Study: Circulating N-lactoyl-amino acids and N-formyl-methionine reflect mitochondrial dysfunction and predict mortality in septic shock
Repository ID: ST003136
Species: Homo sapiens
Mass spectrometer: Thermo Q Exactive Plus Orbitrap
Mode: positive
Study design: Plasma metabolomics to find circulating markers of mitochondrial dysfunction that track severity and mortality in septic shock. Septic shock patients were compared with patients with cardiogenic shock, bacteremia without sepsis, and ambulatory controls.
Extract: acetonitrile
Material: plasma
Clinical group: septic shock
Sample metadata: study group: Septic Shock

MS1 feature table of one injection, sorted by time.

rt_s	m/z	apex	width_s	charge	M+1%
261	497.163	7.4e4	6	-	-
263	314.123	6.0e5	5	-	-
263	116.034	2.3e5	7	-	-
263	224.100	2.2e5	9	-	-
263	606.348	2.0e5	6	-	-
263	336.105	1.8e5	4	-	-
263	186.087	1.6e5	4	-	-
263	288.181	1.5e5	9	-	-
263	289.060	1.2e5	4	-	-
263	115.050	1.2e5	12	-	-
263	134.058	1.1e5	7	-	-
263	473.064	1.0e5	6	-	-
263	174.124	9.8e4	7	-	-
263	551.210	9.6e4	8	-	-
263	159.113	8.6e4	14	-	-
263	322.176	8.5e4	5	-	-
263	177.025	7.9e4	5	-	-
263	89.035	7.3e4	16	-	-
263	448.113	7.3e4	11	-	-
264	226.129	1.2e6	5	-	-
264	163.097	7.3e5	5	-	-
264	159.149	6.4e5	8	1	10
264	632.401	5.5e5	6	1	39
264	637.356	4.9e5	7	1	39
264	88.076	4.8e5	72	-	-
264	615.374	4.3e5	5	1	41
264	152.071	4.3e5	5	-	-
264	284.064	4.2e5	7	-	-
264	182.079	3.9e5	4	-	-
264	191.091	3.6e5	5	-	-
264	403.321	2.8e5	6	-	-
264	203.116	2.7e5	9	-	-
264	385.310	2.6e5	6	-	-
264	214.065	2.4e5	5	-	-
264	243.134	2.2e5	8	-	-
264	610.360	2.1e5	11	1	34
264	247.106	2.0e5	7	-	-
264	103.039	1.6e5	8	-	-
264	135.044	1.4e5	5	-	-
264	87.044	1.4e5	7	-	-
264	334.059	1.2e5	5	-	-
264	158.129	1.2e5	9	-	-
264	445.218	1.1e5	5	-	-
264	176.128	9.8e4	8	-	-
264	264.155	8.9e4	7	-	-
264	134.118	8.3e4	15	-	-
265	165.014	9.4e5	7	-	-
265	321.181	8.3e5	6	1	12
265	340.197	8.0e5	5	-	-
265	277.097	7.4e5	6	-	-
265	301.097	5.3e5	6	-	-
265	291.191	4.3e5	4	-	-
265	746.468	3.9e5	6	1	49
265	274.165	3.5e5	6	-	-
265	283.165	2.6e5	6	-	-
265	661.345	1.7e5	8	1	42
265	237.087	1.7e5	7	-	-
265	240.084	1.5e5	5	-	-
265	481.218	1.3e5	8	-	-
265	307.122	1.3e5	8	-	-
265	293.136	1.3e5	5	-	-
265	279.134	1.1e5	9	-	-
265	277.089	1.1e5	6	-	-
265	220.108	9.5e4	12	-	-
265	463.284	8.6e4	5	-	-
265	343.163	8.2e4	5	-	-
265	259.069	7.5e4	6	-	-
265	90.091	7.2e4	24	-	-
266	348.238	1.5e6	7	1	20
266	677.339	4.6e5	8	1	29
266	452.276	3.2e5	5	-	-
266	197.078	2.6e5	6	-	-
266	173.129	2.1e5	7	-	-
266	627.339	2.1e5	9	1	40
266	98.071	8.6e4	31	-	-
266	222.121	8.3e4	6	-	-
266	318.090	7.5e4	5	-	-
267	188.128	1.5e6	6	1	8
267	144.066	9.6e5	11	1	8
267	158.081	7.4e5	5	-	-
267	176.066	6.9e5	6	-	-
267	288.101	5.9e5	6	-	-
267	221.092	5.8e5	8	-	-
267	275.124	4.4e5	6	-	-
267	455.286	4.0e5	6	-	-
267	237.019	2.8e5	6	-	-
267	260.070	2.5e5	5	-	-
267	72.081	2.5e5	9	-	-
267	297.106	2.3e5	6	-	-
267	140.070	2.3e5	5	-	-
267	475.247	2.3e5	5	-	-
267	98.060	1.7e5	7	-	-
267	324.192	1.7e5	6	-	-
267	392.095	1.7e5	5	-	-
267	408.069	1.2e5	5	-	-
267	176.092	1.1e5	7	-	-
267	131.277	1.1e5	6	-	-
267	262.140	1.0e5	5	-	-
267	115.075	1.0e5	7	-	-
267	127.050	1.0e5	6	-	-
267	488.241	1.0e5	6	-	-
267	604.332	9.4e4	7	-	-
268	370.086	1.3e6	6	1	11
268	353.192	1.1e6	7	1	17
268	182.082	6.9e5	9	-	-
268	194.079	6.2e5	6	-	-
268	164.071	6.1e5	6	-	-
268	392.067	5.8e5	6	-	-
268	156.066	5.3e5	5	-	-
268	157.072	4.8e5	6	-	-
268	215.103	4.6e5	6	-	-
268	346.174	3.5e5	6	-	-
268	174.076	3.2e5	5	-	-
268	261.145	2.5e5	5	-	-
268	129.066	2.5e5	30	-	-
268	196.058	2.3e5	5	-	-
268	179.054	1.7e5	5	-	-
268	181.109	1.4e5	7	-	-
268	324.080	1.3e5	6	-	-
268	171.113	1.2e5	7	-	-
268	275.081	1.0e5	8	-	-
268	82.065	9.7e4	7	-	-
268	203.081	8.6e4	7	-	-
270	138.055	1.0e6	7	1	8
270	162.113	9.8e5	6	-	-
270	129.102	9.6e5	6	1	8
270	122.081	9.2e5	24	1	5
270	302.196	5.8e5	9	1	15
270	206.040	4.5e5	6	-	-
270	208.094	3.5e5	6	-	-
270	338.077	3.1e5	5	2	30
270	74.071	2.9e5	6	-	-
270	104.992	2.9e5	18	-	-
270	155.010	2.6e5	4	-	-
270	242.113	2.3e5	6	-	-
270	120.066	2.0e5	5	-	-
270	96.044	1.6e5	11	-	-
270	351.176	1.6e5	6	-	-
270	430.161	1.3e5	31	-	-
270	470.095	1.2e5	6	-	-
270	346.222	9.7e4	7	-	-
270	73.076	8.4e4	7	-	-
271	186.076	1.3e6	8	1	10
271	465.169	1.2e6	5	1	17
271	175.058	1.0e6	6	-	-
271	162.076	6.7e5	6	-	-
271	184.058	5.7e5	5	-	-
271	230.139	5.3e5	7	-	-
271	277.176	4.9e5	4	-	-
271	199.058	3.4e5	5	-	-
271	126.055	3.1e5	8	-	-
271	404.134	1.7e5	5	-	-
271	104.689	1.6e5	6	-	-
271	103.530	1.6e5	6	-	-
271	592.369	1.5e5	5	-	-
271	302.038	1.0e5	6	-	-
271	348.053	9.1e4	5	-	-
271	317.056	8.2e4	18	-	-
271	398.254	8.0e4	6	-	-
271	235.071	7.3e4	5	-	-
272	262.038	1.3e6	8	-	-
272	187.058	8.3e5	5	-	-
272	154.047	8.3e5	5	-	-
272	306.002	4.7e5	5	-	-
272	215.064	4.7e5	5	-	-
272	148.114	3.3e5	7	-	-
272	87.026	2.7e5	5	-	-
272	284.020	2.0e5	5	-	-
272	359.124	1.9e5	32	-	-
272	165.076	1.8e5	6	-	-
272	279.031	1.4e5	5	-	-
272	90.055	1.4e5	6	-	-
272	72.044	1.2e5	8	-	-
272	159.065	1.1e5	5	-	-
272	291.120	9.8e4	7	-	-
272	147.118	7.9e4	6	-	-
273	132.066	1.5e6	6	-	-
273	261.217	1.1e6	5	-	-
273	217.118	7.5e5	5	-	-
273	102.055	7.3e5	8	-	-
273	245.186	7.2e5	5	-	-
273	200.128	5.8e5	7	-	-
273	85.028	4.9e5	5	-	-
273	239.100	4.2e5	4	-	-
273	240.121	3.0e5	5	-	-
273	106.049	2.8e5	5	-	-
273	175.071	2.6e5	6	-	-
273	148.043	2.5e5	5	-	-
273	151.058	2.4e5	5	-	-
273	295.223	1.5e5	5	-	-
273	189.123	1.2e5	7	-	-
273	219.136	1.0e5	7	-	-
273	487.149	7.9e4	6	-	-
274	418.025	1.1e6	6	-	-
274	519.088	9.1e5	5	-	-
274	200.997	8.6e4	24	-	-
276	732.186	1.0e6	7	2	48
276	983.239	7.0e5	5	-	-
276	832.177	4.0e5	5	-	-
276	376.031	2.3e5	16	-	-
276	182.025	2.1e5	6	-	-
277	361.233	1.0e6	5	-	-
277	125.004	1.0e6	6	-	-
277	876.168	1.0e6	6	-	-
277	126.012	9.5e5	7	-	-
277	258.024	8.7e5	8	-	-
277	184.528	7.6e5	7	-	-
277	324.058	7.4e5	7	-	-
277	961.758	6.7e5	5	1	61
277	364.252	6.5e5	4	-	-
277	156.023	6.1e5	6	-	-
277	167.027	5.8e5	8	-	-
277	183.033	5.0e5	6	-	-
277	227.006	4.7e5	8	-	-
277	973.250	4.3e5	8	2	60
277	368.048	3.7e5	6	-	-
277	972.248	3.6e5	8	-	-
277	85.088	3.4e5	5	-	-
277	120.281	3.1e5	8	-	-
277	140.999	2.8e5	11	-	-
277	211.029	1.9e5	7	-	-
277	112.021	1.9e5	7	-	-
278	224.115	1.2e6	9	-	-
278	144.043	8.9e5	9	-	-
278	156.011	5.4e5	7	-	-
278	243.065	4.7e5	8	-	-
278	260.149	1.6e5	11	-	-
279	275.196	1.2e6	6	-	-
279	262.178	6.3e5	6	-	-
279	71.798	4.9e5	7	-	-
279	352.053	3.0e5	8	-	-
280	182.058	1.6e6	8	-	-
280	325.152	9.9e5	6	-	-
280	102.055	4.6e5	7	-	-
280	248.199	3.4e5	6	-	-
280	71.073	3.4e5	7	-	-
280	983.739	1.6e5	11	-	-
281	143.163	8.9e5	8	-	-
281	257.147	6.3e5	12	-	-
281	156.042	3.4e5	12	-	-
281	343.223	2.7e5	7	-	-
281	166.081	2.6e5	8	-	-
281	116.107	1.6e5	21	-	-
283	118.082	8.8e5	12	-	-
283	144.076	6.8e5	9	-	-
283	144.125	6.4e5	12	-	-
283	190.107	2.0e5	5	-	-
284	178.086	7.6e5	7	-	-
284	503.615	5.8e5	6	-	-
284	743.678	5.7e5	9	2	59
284	346.245	3.7e5	9	-	-
284	98.097	3.1e5	11	-	-
284	118.130	1.6e5	6	-	-
285	203.150	1.4e6	6	-	-
285	605.624	5.9e5	6	2	69
285	144.128	2.6e5	9	-	-
285	126.066	1.5e5	9	-	-
285	177.143	1.4e5	13	-	-
286	277.212	6.7e5	6	-	-
286	177.135	3.6e5	5	-	-
286	94.065	2.0e5	8	-	-
286	322.099	1.8e5	5	-	-
287	91.054	1.5e6	6	-	-
287	179.005	1.2e6	7	-	-
287	134.118	1.1e6	7	-	-
287	708.135	7.1e5	6	1	37
287	286.128	6.2e5	6	-	-
287	201.160	4.5e5	7	-	-
287	183.078	3.6e5	7	-	-
287	200.128	3.4e5	7	-	-
287	226.045	3.1e5	6	-	-
287	121.065	2.9e5	6	-	-
287	686.154	2.8e5	6	-	-
287	433.999	2.0e5	6	-	-
287	107.049	1.8e5	7	-	-
287	103.054	1.6e5	5	-	-
287	403.171	1.2e5	5	-	-
287	137.060	1.2e5	6	-	-
287	380.095	1.1e5	5	-	-
287	433.197	9.2e4	6	-	-
288	176.139	1.6e6	12	-	-
288	103.087	1.0e6	5	-	-
288	348.069	8.4e5	7	1	31
288	219.098	6.0e5	6	-	-
288	104.111	5.3e5	6	-	-
288	281.150	4.2e5	5	-	-
288	246.095	4.1e5	5	-	-
288	204.063	4.0e5	5	-	-
288	228.010	3.5e5	6	-	-
288	168.063	3.4e5	5	-	-
288	132.044	2.5e5	8	-	-
288	507.161	2.3e5	6	-	-
288	255.135	2.1e5	6	-	-
288	307.026	2.1e5	7	-	-
288	767.349	1.8e5	5	-	-
288	150.055	1.6e5	7	-	-
288	320.197	1.2e5	7	-	-
288	202.119	1.1e5	11	-	-
288	273.144	1.1e5	6	-	-
288	172.133	1.0e5	11	-	-
288	256.300	8.8e4	8	-	-
290	174.087	1.5e6	5	-	-
290	241.079	1.5e6	6	-	-
290	122.081	6.3e5	12	-	-
290	391.102	6.2e5	6	-	-
290	160.037	5.0e5	5	-	-
290	245.948	4.4e5	5	-	-
290	418.186	4.0e5	8	-	-
290	319.107	3.6e5	13	-	-
290	311.081	3.2e5	5	-	-
290	196.108	3.0e5	4	-	-
290	189.019	2.7e5	5	-	-
290	435.252	2.5e5	5	-	-
290	223.966	1.9e5	5	-	-
290	276.180	1.8e5	5	-	-
290	407.075	1.7e5	5	-	-
290	390.105	1.6e5	6	-	-
290	147.076	1.6e5	8	-	-
290	116.082	1.3e5	7	-	-
290	242.113	1.3e5	6	-	-
290	134.060	1.3e5	7	-	-
291	509.177	1.2e6	5	1	23
291	345.129	1.1e6	7	1	19
291	303.191	7.6e5	7	1	19
291	175.071	5.0e5	6	-	-
291	180.088	3.6e5	7	-	-
291	136.043	3.5e5	8	-	-
291	213.085	2.8e5	5	-	-
291	144.009	2.6e5	5	-	-
291	169.059	2.2e5	8	-	-
291	260.070	2.0e5	6	-	-
291	374.253	1.5e5	6	-	-
291	191.103	1.3e5	6	-	-
291	281.076	1.1e5	7	-	-
291	291.120	7.9e4	7	-	-
291	221.076	7.6e4	7	-	-
292	366.058	1.2e6	7	1	17
292	118.083	1.1e6	7	-	-
292	152.071	1.0e6	7	1	10
292	201.984	9.0e5	8	-	-
292	110.060	5.3e5	7	-	-
292	277.176	5.0e5	5	-	-
292	118.092	4.7e5	7	-	-
292	328.102	4.5e5	7	-	-
292	74.024	3.5e5	6	-	-
292	219.145	3.1e5	6	-	-
292	129.066	2.7e5	9	-	-
292	159.113	2.2e5	11	-	-
292	475.192	1.9e5	5	-	-
292	334.161	1.7e5	6	-	-
292	628.129	1.6e5	9	-	-
292	228.084	1.4e5	8	-	-
292	134.081	8.6e4	6	-	-
292	187.108	8.1e4	8	-	-
293	118.082	1.3e6	6	-	-
293	244.079	1.2e6	12	1	11
293	341.168	5.3e5	5	-	-
293	315.105	5.2e5	6	-	-
293	222.079	4.1e5	5	-	-
293	309.138	3.8e5	7	-	-
293	188.103	3.8e5	8	-	-
293	198.053	3.4e5	12	-	-
293	118.129	3.4e5	8	-	-
293	98.035	3.0e5	7	-	-
293	217.118	2.9e5	6	-	-
293	120.093	2.6e5	6	-	-
293	263.197	2.5e5	5	-	-
293	222.097	2.4e5	6	-	-
293	162.050	2.3e5	7	-	-
293	213.100	2.2e5	5	-	-
293	118.093	2.2e5	7	-	-
293	454.601	2.1e5	6	-	-
293	315.127	2.0e5	5	-	-
293	186.076	1.9e5	7	-	-
293	118.095	1.7e5	7	-	-
293	485.162	1.6e5	6	-	-
293	73.078	1.6e5	5	-	-
293	188.092	1.4e5	6	-	-
293	140.071	1.3e5	5	-	-
293	268.075	1.1e5	5	-	-
293	328.067	8.6e4	5	-	-
293	153.066	7.8e4	9	-	-
293	172.097	7.5e4	7	-	-
294	523.048	9.1e5	5	-	-
294	398.033	8.5e5	6	-	-
294	145.134	7.0e5	5	-	-
294	130.050	6.5e5	5	-	-
294	158.081	6.5e5	5	-	-
294	773.077	5.4e5	5	-	-
294	251.037	5.3e5	6	-	-
294	228.098	5.2e5	5	-	-
294	124.087	5.0e5	6	-	-
294	420.015	4.7e5	6	-	-
294	198.087	4.0e5	5	-	-
294	108.011	3.5e5	6	-	-
294	493.130	3.4e5	5	-	-
294	273.018	3.2e5	6	-	-
294	167.049	3.0e5	6	-	-
294	176.092	2.1e5	5	-	-
294	143.049	1.9e5	7	-	-
